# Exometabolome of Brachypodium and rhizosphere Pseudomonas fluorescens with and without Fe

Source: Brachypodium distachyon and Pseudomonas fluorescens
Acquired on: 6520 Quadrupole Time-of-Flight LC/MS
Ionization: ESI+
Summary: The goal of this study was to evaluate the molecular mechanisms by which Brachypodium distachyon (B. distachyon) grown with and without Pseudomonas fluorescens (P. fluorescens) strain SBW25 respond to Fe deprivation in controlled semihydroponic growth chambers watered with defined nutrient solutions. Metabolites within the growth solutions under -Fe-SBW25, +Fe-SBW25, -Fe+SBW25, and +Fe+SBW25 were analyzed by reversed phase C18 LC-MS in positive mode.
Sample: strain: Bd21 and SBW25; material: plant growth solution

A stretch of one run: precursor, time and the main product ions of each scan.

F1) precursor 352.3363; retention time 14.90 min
S (33-100%)	59.031
M (8-33%)	55.054,56.965,57.015,63.008,73.046,75.025,77.041,91.058,95.082,97.017,194.853,228.853
W (0-8%)	59.063,59.082,69.068,74.048,180.789,193.073,216.165,260.912,311.952

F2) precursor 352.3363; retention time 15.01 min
S (33-100%)	59.031,73.046,75.026,99.061
M (8-33%)	77.022,77.040,85.045,87.060,91.057,92.059,93.034,95.014,95.083,100.064,111.114,116.985,147.115,157.137,255.247,286.950
W (0-8%)	135.845,286.874

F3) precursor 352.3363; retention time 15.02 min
S (33-100%)	59.031,73.046
M (8-33%)	59.072,60.030,74.048,75.025,75.042,77.041,84.937,85.046,93.039,216.009,236.247,254.818
W (0-8%)	73.082,73.094,79.020,93.077,180.216,205.005

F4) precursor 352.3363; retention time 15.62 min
S (33-100%)	59.031,73.046
M (8-33%)	57.014,60.033,61.009,69.069,87.060,93.035,212.880
W (0-8%)	59.063,59.081,73.082,109.097,129.053,193.892,195.139,272.827

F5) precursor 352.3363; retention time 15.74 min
S (33-100%)	59.031
M (8-33%)	57.070,61.010,77.040,224.928
W (0-8%)	59.063,73.045,227.886,303.375

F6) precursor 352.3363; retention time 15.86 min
S (33-100%)	59.030
M (8-33%)	55.053,60.030,73.046,75.026,77.042,93.061,97.099
W (0-8%)	59.063,72.936,136.896,161.092,182.204,192.974,194.853,199.067

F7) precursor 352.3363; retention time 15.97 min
S (33-100%)	59.030,73.046,75.025,77.041,97.099,99.060,101.077
M (8-33%)	60.031,60.893,87.042,87.063,99.042,112.118,115.090,173.151,192.977,199.186,294.088,309.167,311.314,318.196,329.323

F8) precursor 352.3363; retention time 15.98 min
S (33-100%)	59.031
M (8-33%)	55.053,73.046,75.026,77.042,99.060
W (0-8%)	57.015,59.063,60.030,80.047,93.033,118.859,131.972,140.915,230.922,252.199,268.934,272.827,274.902

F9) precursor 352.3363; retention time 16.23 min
S (33-100%)	59.031
M (8-33%)	57.016,60.035,61.009,73.046,74.047,77.041,79.021,87.061,114.089
W (0-8%)	59.063,69.068,130.045,155.036,209.144,247.983,281.331,340.909

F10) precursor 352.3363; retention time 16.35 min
S (33-100%)	59.030
M (8-33%)	55.054,73.046,77.042
W (0-8%)	58.993,59.063,71.029,71.927,75.042,194.852,208.839

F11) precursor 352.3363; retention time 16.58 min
S (33-100%)	59.030,73.045,75.026,99.062
M (8-33%)	60.032,67.054,69.068,77.042,83.086,101.076,111.113,123.081,127.089,199.069,213.200,277.085,311.311
W (0-8%)	75.061,85.046,87.059,91.053,253.234

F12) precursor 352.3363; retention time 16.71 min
S (33-100%)	59.031,60.030,73.046
M (8-33%)	61.009,71.030,71.086,77.041,134.994,136.133,193.917,224.861
W (0-8%)	55.052,57.066,59.062,60.053,60.063,73.082,75.995,93.104,133.050,231.205,328.729

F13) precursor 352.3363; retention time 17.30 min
S (33-100%)	59.031
M (8-33%)	55.052,59.007,60.031,73.045,77.041,81.070,93.035,111.046,239.118
W (0-8%)	59.063,59.929,77.098,83.084,91.055,131.099,202.161

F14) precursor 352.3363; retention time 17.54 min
S (33-100%)	59.031
M (8-33%)	60.030,73.045,77.039,81.067,85.046
W (0-8%)	56.963,59.063,61.011,61.026,66.962,69.071,79.036,91.056,93.036,97.098,109.067

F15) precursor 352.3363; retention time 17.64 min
S (33-100%)	59.030,73.045,93.036
M (8-33%)	61.010,69.067,79.020,85.046,87.059,99.061,112.119,123.078,125.130,128.939,129.107,136.957,143.125,189.165,274.886,293.147,312.306,330.320
W (0-8%)	318.720

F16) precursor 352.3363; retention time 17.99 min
S (33-100%)	59.031,73.046,75.025
M (8-33%)	61.009,69.070,74.048,77.040,87.060,88.060,91.056,93.037,97.098,99.118,101.078,115.092,123.085,148.903,160.068,199.069,241.234,312.317,327.751

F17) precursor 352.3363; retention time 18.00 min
S (33-100%)	59.030,73.045
M (8-33%)	55.053,56.964,60.033,71.031,75.026,75.042,77.042,81.070,83.087,91.058,99.060,179.027,199.007,268.975
W (0-8%)	59.062,59.081,62.084,75.062,77.078,323.043

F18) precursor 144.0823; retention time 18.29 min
S (33-100%)	55.055,55.934,56.941,57.000,57.933,59.929,71.928,72.935,74.041,75.026,76.026,77.940,78.045,84.961,89.039,90.900,92.055,93.036,93.049,98.079,103.055,128.061

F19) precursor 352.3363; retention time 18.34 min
S (33-100%)	59.031
M (8-33%)	57.069,61.011,73.044,75.025,83.083,93.037,109.063,179.023,205.015
W (0-8%)	59.064,61.043,169.107,181.033,297.013

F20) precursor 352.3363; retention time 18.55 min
S (33-100%)	59.031,73.045,93.036
M (8-33%)	61.009,67.055,75.023,85.048,91.055,105.071,106.076,157.017,165.129,193.031,213.200,307.805
W (0-8%)	59.063,71.088,73.082,77.038,85.097,185.824,312.304

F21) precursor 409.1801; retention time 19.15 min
S (33-100%)	84.080,136.073,149.029,162.985,279.069,409.177
M (8-33%)	129.057,155.882,169.058,223.963,247.062,263.816,286.827,347.004
W (0-8%)	84.104,84.119,136.124,149.077,272.040,279.111,279.143,353.692

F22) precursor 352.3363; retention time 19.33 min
S (33-100%)	59.031,73.045
M (8-33%)	62.989,78.040,81.957,93.036,93.052,95.084,99.061,102.077,113.075,131.048,228.860
W (0-8%)	59.063,59.080,69.067,75.023,84.040,85.043,98.116,136.073,251.105

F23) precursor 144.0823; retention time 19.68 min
S (33-100%)	59.930,61.011,74.040,75.025
M (8-33%)	53.001,55.933,57.933,59.017,62.988,63.021,64.026,71.928,72.934,77.038,92.051,99.026
W (0-8%)	59.964,61.043,73.101,74.077,75.050,75.063

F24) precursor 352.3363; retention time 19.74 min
S (33-100%)	59.030,73.047,99.061
M (8-33%)	61.010,74.045,75.026,77.041,87.062,91.057,93.037,97.102,105.075,119.089,125.130,129.100,141.107,154.047,167.043,177.052,198.053,245.063,247.067

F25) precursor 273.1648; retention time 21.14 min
S (33-100%)	62.962,69.071
M (8-33%)	248.985
W (0-8%)	62.996,131.927,209.806

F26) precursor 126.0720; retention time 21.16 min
S (33-100%)	55.934,57.933,58.994,59.929,67.934,72.929
W (0-8%)	55.966,59.028,63.005,67.954,67.969,67.981,72.968

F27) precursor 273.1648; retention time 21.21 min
S (33-100%)	273.163
M (8-33%)	82.025,115.959,147.113
W (0-8%)	140.185,190.222,202.890

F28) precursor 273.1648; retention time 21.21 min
S (33-100%)	51.940,56.963,67.943,70.063,125.985,138.168,199.087
M (8-33%)	54.959,120.078,180.945,199.165,247.993
W (0-8%)	113.135,126.029,126.050,179.869,179.995

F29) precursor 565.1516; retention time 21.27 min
S (33-100%)	295.057,325.068,337.067,361.065,363.084,379.080
M (8-33%)	321.073,326.072,327.073,333.070,347.089,349.067,349.091,359.052,391.081,397.085,403.077,421.086,427.100,429.089,433.085,451.096

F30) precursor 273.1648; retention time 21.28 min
S (33-100%)	71.959,91.056,137.095,166.939,209.103
M (8-33%)	59.943,71.995,81.993,85.027,91.080,91.093
W (0-8%)	58.910,69.061,72.016,72.025,137.144

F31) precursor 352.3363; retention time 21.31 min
S (33-100%)	59.031
M (8-33%)	57.068,73.044,77.041
W (0-8%)	59.063,60.033,71.033,75.023,79.018,99.063,110.035,120.078,121.098,123.037,129.066,151.962,155.919,171.078,233.741,261.143,294.053,309.052

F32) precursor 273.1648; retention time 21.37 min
S (33-100%)	56.963,72.958,82.062,87.102,98.974,109.101,143.083
M (8-33%)	72.983,96.882,115.948,147.146,161.949,269.998
W (0-8%)	57.000,57.008,72.993,73.004,82.101,99.017,99.030,99.041

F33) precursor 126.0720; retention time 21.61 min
S (33-100%)	57.933,58.020,59.030,61.010,70.054
M (8-33%)	53.036,58.047,58.941,61.053,84.031,84.078,90.993
W (0-8%)	70.088

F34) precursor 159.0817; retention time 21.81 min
S (33-100%)	59.030
M (8-33%)	58.994,60.031,61.028,71.951,78.042,89.040,103.966,128.060,159.081
W (0-8%)	59.063,77.035,130.062

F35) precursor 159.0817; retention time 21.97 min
S (33-100%)	59.031,89.040
M (8-33%)	55.055,61.009,71.032,72.934,73.048,84.959,90.041,92.046,99.025,107.050,127.978,133.061,133.098
W (0-8%)	58.989,59.063,89.081,89.093,90.954,103.051,119.083

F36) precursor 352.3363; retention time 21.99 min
S (33-100%)	73.046
M (8-33%)	57.070,59.029,70.072,74.049,91.056,93.035,99.062,114.080,115.090,136.988,157.155,170.089,191.031,211.081,253.119,267.007,277.145,283.070,320.296,329.319,335.140

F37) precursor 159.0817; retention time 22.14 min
S (33-100%)	59.030
M (8-33%)	52.948,57.014,62.989,91.055,96.996,117.056
W (0-8%)	51.020,59.064,77.020,128.058

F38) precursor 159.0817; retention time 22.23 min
S (33-100%)	59.030
M (8-33%)	56.963,62.991,75.025,77.040,79.021,116.054
W (0-8%)	59.063,61.008,65.037

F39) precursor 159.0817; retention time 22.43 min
S (33-100%)	59.030,75.025
M (8-33%)	52.025,52.910,56.965,60.029,60.957,77.041,79.052,82.049,89.040,99.024,115.051
W (0-8%)	55.932,59.063,74.893,78.043,138.101

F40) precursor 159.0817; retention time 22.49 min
S (33-100%)	59.031,89.041,107.052
M (8-33%)	56.964,60.031,61.028,77.040,90.044,91.040,91.052,93.032,100.026,107.890,109.046,112.073,118.062,134.058,135.125,144.092,159.084
W (0-8%)	59.063,99.022

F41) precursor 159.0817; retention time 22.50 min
S (33-100%)	59.031
M (8-33%)	60.030,60.989,65.038,77.040,95.013,109.045,118.060
W (0-8%)	59.063

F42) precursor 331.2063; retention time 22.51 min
S (33-100%)	71.087,79.051,81.068,97.062,109.061,135.061,136.099,176.107,179.011,187.954,193.915,195.114,210.124,221.056,299.076
M (8-33%)	67.932,81.089,110.960,136.144,195.001,230.210,258.233

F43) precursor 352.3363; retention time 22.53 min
S (33-100%)	55.054,59.030,73.045,75.025
M (8-33%)	60.028,69.070,77.040,95.032,97.029,97.099,142.978,162.093,175.054
W (0-8%)	57.067,59.063,64.977,67.052,67.081,91.056,113.074,152.887,296.048

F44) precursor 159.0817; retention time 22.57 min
S (33-100%)	59.031,89.041
M (8-33%)	56.941,75.027,99.025,100.025,105.069,107.051,134.058
W (0-8%)	55.932,59.053,59.063,60.029,71.948,72.937,89.080,91.037,108.052,109.046,118.075,132.900,144.089

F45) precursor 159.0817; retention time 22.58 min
S (33-100%)	59.031
M (8-33%)	60.033,77.042,79.055,90.043,128.060
W (0-8%)	56.942,57.015,59.063,74.938,75.026,89.039,95.035,107.048,126.945

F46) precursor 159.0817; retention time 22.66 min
S (33-100%)	59.031,89.041,107.051
M (8-33%)	55.935,61.009,70.063,84.959,90.039,93.036,94.066,99.026,106.040,115.050,129.066
W (0-8%)	59.063,62.980,75.024,89.080,91.033,107.110,107.999,117.932

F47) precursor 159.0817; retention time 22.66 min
S (33-100%)	59.030
M (8-33%)	56.942,58.994,60.036,61.009,77.041,79.027,80.020,80.999,91.052,101.948,111.046
W (0-8%)	59.063,59.081,62.917,85.002,129.100

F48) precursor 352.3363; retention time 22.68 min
S (33-100%)	59.030
M (8-33%)	56.965,60.030,61.009,70.956,73.045,75.026,76.027,77.039,91.058,93.035,97.030,97.043,99.062,110.066,179.087,235.962,236.068
W (0-8%)	105.068,190.060,225.991,281.957

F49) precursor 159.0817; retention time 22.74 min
S (33-100%)	59.030,89.041,90.042
M (8-33%)	57.014,73.047,75.026,77.039,95.048,105.045,105.069,107.050,159.079
W (0-8%)	59.064,75.074,89.081,91.052,126.015

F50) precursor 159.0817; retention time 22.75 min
S (33-100%)	59.031,75.024
M (8-33%)	57.014,58.026,58.995,71.926,77.039,86.051,89.040
W (0-8%)	59.063,86.886,99.024

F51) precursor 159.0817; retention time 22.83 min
S (33-100%)	59.031
M (8-33%)	56.962,57.015,60.033,61.010,64.985,71.952,76.028,77.043,128.061
W (0-8%)	59.063,59.082,78.039,115.129

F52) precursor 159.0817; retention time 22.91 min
S (33-100%)	59.031,89.040
M (8-33%)	60.031,75.025,77.040,93.036,99.025,107.050
W (0-8%)	59.063,61.011,86.049,89.080,90.042,105.070,106.071,121.025,131.081,139.002

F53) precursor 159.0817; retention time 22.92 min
S (33-100%)	59.030
M (8-33%)	60.030,61.010,62.988,65.036,71.952,77.041,91.053
W (0-8%)	56.962,57.002,59.063,59.081,105.066

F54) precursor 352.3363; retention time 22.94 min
S (33-100%)	59.031
M (8-33%)	60.033,73.046,77.040
W (0-8%)	57.034,59.073,61.011,75.025,79.020,91.056,91.119,95.128,97.103,117.066,131.046,136.076,143.879,159.866,163.004,196.080,251.036,335.355

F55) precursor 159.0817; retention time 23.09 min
S (33-100%)	59.030
M (8-33%)	51.021,60.034,70.063,78.046,79.019,93.037,115.055,128.061,148.117
W (0-8%)	59.063,77.040

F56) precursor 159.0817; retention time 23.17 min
S (33-100%)	59.030,89.041
M (8-33%)	56.964,65.036,67.019,75.028,77.040,84.959,90.042,107.050,118.039,145.092
W (0-8%)	67.053,89.081,129.069

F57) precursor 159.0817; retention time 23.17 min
S (33-100%)	59.030
M (8-33%)	60.033,61.011
W (0-8%)	59.063,70.994,71.032,75.025,77.040,78.042,89.039,90.047,115.055,128.061

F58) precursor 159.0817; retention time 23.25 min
S (33-100%)	59.031,72.937,78.045,89.042,107.051
M (8-33%)	75.024,77.039,89.876,90.041,93.035,94.998,99.023,101.040,108.050,115.051,119.085,125.058,159.081
W (0-8%)	89.067,89.083,89.902,102.964

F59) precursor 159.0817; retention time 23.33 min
S (33-100%)	59.031,89.040
M (8-33%)	56.963,57.017,72.936,75.024,77.040,84.958,90.041,93.035,105.068,107.052,108.048,109.046,125.061,131.083
W (0-8%)	59.071,89.080,89.098,137.174,144.089

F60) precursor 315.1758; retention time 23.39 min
S (33-100%)	55.956,56.963,67.053,81.068,99.004,132.076,141.088,144.078,145.061,192.853,226.105,282.340,289.057
M (8-33%)	65.094,68.022,77.035,113.890,125.014
W (0-8%)	55.987,67.088,144.146,277.782

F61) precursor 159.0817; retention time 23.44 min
S (33-100%)	59.031,75.025,89.040
M (8-33%)	60.030,65.037,75.109,77.039,90.044,107.052,113.962,115.978
W (0-8%)	59.064,75.063,89.082,107.080,144.071

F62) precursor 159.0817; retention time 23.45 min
S (33-100%)	59.031
M (8-33%)	58.066,75.025,77.040,84.956,85.046,91.055,102.046,115.053
W (0-8%)	59.073,63.046,91.093,99.024

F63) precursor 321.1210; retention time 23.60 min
S (33-100%)	184.071,187.083,199.087,227.078,293.126
M (8-33%)	107.048,146.067,152.982,154.062,156.078,159.066,171.066,183.089,185.079,201.062,221.057,228.079,244.080,264.099,274.085,278.112,321.117
